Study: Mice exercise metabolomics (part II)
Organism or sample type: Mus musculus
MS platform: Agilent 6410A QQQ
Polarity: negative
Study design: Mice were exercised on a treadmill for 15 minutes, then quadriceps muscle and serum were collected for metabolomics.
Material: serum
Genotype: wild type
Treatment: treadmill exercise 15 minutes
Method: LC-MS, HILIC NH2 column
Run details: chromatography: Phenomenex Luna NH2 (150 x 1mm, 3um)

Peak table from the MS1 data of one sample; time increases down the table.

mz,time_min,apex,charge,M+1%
292.894,20.40,2.9e3,-,-
503.280,20.40,1.1e3,-,-
116.966,20.40,9.6e2,-,-
173.960,20.42,1.7e3,-,-
285.101,20.42,9.6e2,-,-
287.914,20.44,2.3e3,-,-
160.844,20.44,1.6e3,-,-
289.910,20.44,1.2e3,-,-
489.281,20.44,1.0e3,-,-
310.904,20.45,2.2e3,-,-
208.071,20.45,1.1e3,-,-
212.930,20.45,8.8e2,-,-
366.889,20.47,1.5e3,-,-
155.950,20.47,8.9e2,-,-
336.901,20.49,3.2e3,1,30
290.910,20.50,9.3e2,-,-
141.020,20.50,9.0e2,-,-
299.823,20.54,9.4e2,-,-
274.884,20.55,9.8e2,-,-
285.099,20.57,9.5e2,-,-
880.021,20.57,8.6e2,-,-
336.898,20.59,3.0e3,-,-
325.019,20.59,1.9e3,-,-
311.909,20.59,9.3e2,-,-
433.297,20.59,9.1e2,-,-
199.806,20.60,1.1e3,-,-
248.973,20.62,1.7e3,-,-
255.825,20.62,1.6e3,-,-
337.898,20.62,1.2e3,-,-
261.056,20.62,1.1e3,-,-
294.995,20.62,9.3e2,-,-
250.981,20.62,8.6e2,-,-
274.054,20.65,9.3e2,-,-
160.845,20.67,1.5e3,-,-
197.810,20.69,1.9e3,-,-
426.026,20.69,1.3e3,-,-
261.060,20.70,1.4e3,-,-
364.892,20.74,3.0e3,-,-
347.048,20.75,1.7e3,-,-
335.906,20.75,1.1e3,-,-
306.079,20.77,2.5e3,-,-
176.047,20.77,1.2e3,-,-
503.279,20.77,1.2e3,-,-
285.102,20.77,9.2e2,-,-
209.938,20.80,2.2e3,-,-
283.267,20.80,1.6e3,-,-
257.823,20.80,1.6e3,-,-
198.960,20.80,8.6e2,-,-
119.034,20.82,2.2e3,-,-
248.978,20.82,1.7e3,-,-
297.824,20.82,1.3e3,-,-
268.903,20.82,1.0e3,-,-
155.949,20.82,9.9e2,-,-
289.910,20.84,1.1e3,-,-
274.886,20.84,1.0e3,-,-
313.910,20.87,9.2e2,-,-
287.915,20.89,2.2e3,-,-
59.017,20.90,1.2e3,-,-
157.126,20.92,1.3e3,-,-
196.908,20.94,1.3e3,-,-
116.965,20.94,8.8e2,-,-
246.893,20.95,9.4e2,-,-
710.268,20.97,1.7e3,1,41
396.867,20.97,1.5e3,-,-
195.813,20.99,1.4e3,-,-
211.933,20.99,9.0e2,-,-
162.841,21.00,1.3e3,-,-
272.889,21.00,9.1e2,-,-
347.046,21.02,1.4e3,-,-
710.768,21.02,9.3e2,-,-
257.927,21.04,1.6e3,-,-
198.957,21.05,8.3e2,-,-
310.904,21.07,2.2e3,-,-
461.272,21.09,8.4e2,-,-
234.926,21.10,3.3e3,-,-
248.974,21.10,1.7e3,-,-
196.904,21.10,1.4e3,-,-
365.893,21.12,8.8e2,-,-
214.920,21.14,1.7e3,-,-
311.913,21.14,1.1e3,-,-
248.976,21.15,1.8e3,-,-
287.918,21.19,2.1e3,-,-
274.885,21.20,9.0e2,-,-
176.050,21.22,1.3e3,-,-
155.950,21.22,9.9e2,-,-
257.932,21.24,1.4e3,-,-
255.236,21.25,3.3e3,-,-
136.939,21.25,2.8e3,-,-
299.823,21.25,9.9e2,-,-
338.896,21.25,8.9e2,-,-
314.908,21.27,1.4e3,-,-
370.869,21.29,1.1e3,-,-
160.845,21.30,1.4e3,-,-
219.847,21.30,8.5e2,-,-
174.956,21.32,2.2e3,-,-
366.891,21.32,1.9e3,-,-
335.905,21.32,1.2e3,-,-
311.909,21.32,9.6e2,-,-
116.966,21.32,9.1e2,-,-
196.904,21.34,1.3e3,-,-
489.280,21.35,1.1e3,-,-
285.102,21.35,1.0e3,-,-
192.904,21.35,8.5e2,-,-
156.948,21.39,1.1e3,-,-
332.915,21.39,9.4e2,-,-
249.041,21.40,1.7e3,-,-
196.909,21.40,1.3e3,-,-
208.074,21.40,9.8e2,-,-
276.933,21.40,8.6e2,-,-
209.940,21.44,1.6e3,-,-
311.912,21.44,1.3e3,-,-
299.826,21.44,8.7e2,-,-
287.917,21.45,2.2e3,-,-
313.911,21.45,1.1e3,-,-
259.923,21.45,1.0e3,-,-
212.934,21.45,9.4e2,-,-
292.893,21.47,2.9e3,-,-
306.079,21.47,2.3e3,1,25
132.940,21.47,1.2e3,-,-
289.913,21.47,9.9e2,-,-
176.047,21.50,1.3e3,-,-
194.915,21.52,1.2e3,-,-
256.238,21.52,8.7e2,-,-
260.923,21.54,8.9e2,-,-
310.905,21.55,2.3e3,-,-
198.957,21.55,1.0e3,-,-
347.041,21.55,9.8e2,-,-
199.806,21.55,8.8e2,-,-
196.908,21.60,1.5e3,-,-
285.101,21.60,8.6e2,-,-
247.045,21.62,3.5e3,1,20
209.941,21.62,1.7e3,-,-
272.887,21.62,1.0e3,-,-
274.884,21.62,9.3e2,-,-
347.049,21.62,8.9e2,-,-
332.919,21.64,1.0e3,-,-
370.870,21.64,8.8e2,-,-
197.813,21.65,1.7e3,-,-
194.911,21.67,1.3e3,-,-
173.960,21.69,2.4e3,-,-
283.268,21.69,1.7e3,-,-
299.822,21.69,9.8e2,-,-
156.951,21.69,9.1e2,-,-
138.944,21.69,8.5e2,-,-
176.051,21.70,1.3e3,-,-
115.082,21.70,8.3e2,-,-
505.991,21.72,2.9e3,1,18
209.938,21.74,1.9e3,-,-
162.843,21.75,1.3e3,-,-
59.020,21.75,9.7e2,-,-
116.967,21.75,8.4e2,-,-
518.849,21.77,8.5e2,-,-
257.827,21.80,1.1e3,-,-
173.964,21.82,2.2e3,-,-
160.845,21.82,1.2e3,-,-
335.905,21.84,1.4e3,-,-
503.283,21.84,1.0e3,-,-
285.101,21.87,1.0e3,-,-
380.908,21.87,8.7e2,-,-
337.903,21.92,1.7e3,-,-
347.043,21.92,9.1e2,-,-
246.896,21.92,9.0e2,-,-
194.935,21.94,8.3e2,-,-
330.923,21.95,2.4e3,-,-
194.911,21.95,1.6e3,-,-
311.912,21.95,1.3e3,-,-
219.849,21.95,8.7e2,-,-
199.809,21.97,9.2e2,-,-
293.897,21.97,8.3e2,-,-
197.810,22.00,1.6e3,-,-
313.914,22.00,1.1e3,-,-
132.941,22.04,1.2e3,-,-
325.022,22.05,9.4e2,-,-
211.934,22.05,8.6e2,-,-
287.916,22.07,2.2e3,-,-
157.130,22.07,1.2e3,-,-
214.917,22.09,1.7e3,-,-
255.239,22.10,3.2e3,1,16
335.906,22.10,1.5e3,-,-
276.934,22.10,9.7e2,-,-
347.045,22.10,8.9e2,-,-
440.876,22.12,1.2e3,-,-
370.874,22.12,8.5e2,-,-
260.925,22.14,1.1e3,-,-
332.922,22.14,1.1e3,-,-
329.924,22.14,9.6e2,-,-
156.952,22.14,9.5e2,-,-
257.930,22.17,1.5e3,-,-
193.059,22.17,1.1e3,-,-
352.859,22.17,9.4e2,-,-
160.848,22.19,1.6e3,-,-
196.908,22.19,1.3e3,-,-
372.973,22.19,1.0e3,-,-
312.912,22.20,3.4e3,-,-
174.959,22.20,2.7e3,-,-
248.975,22.20,1.2e3,-,-
489.282,22.22,8.7e2,-,-
234.926,22.24,3.2e3,-,-
173.961,22.24,2.4e3,-,-
194.915,22.25,1.4e3,-,-
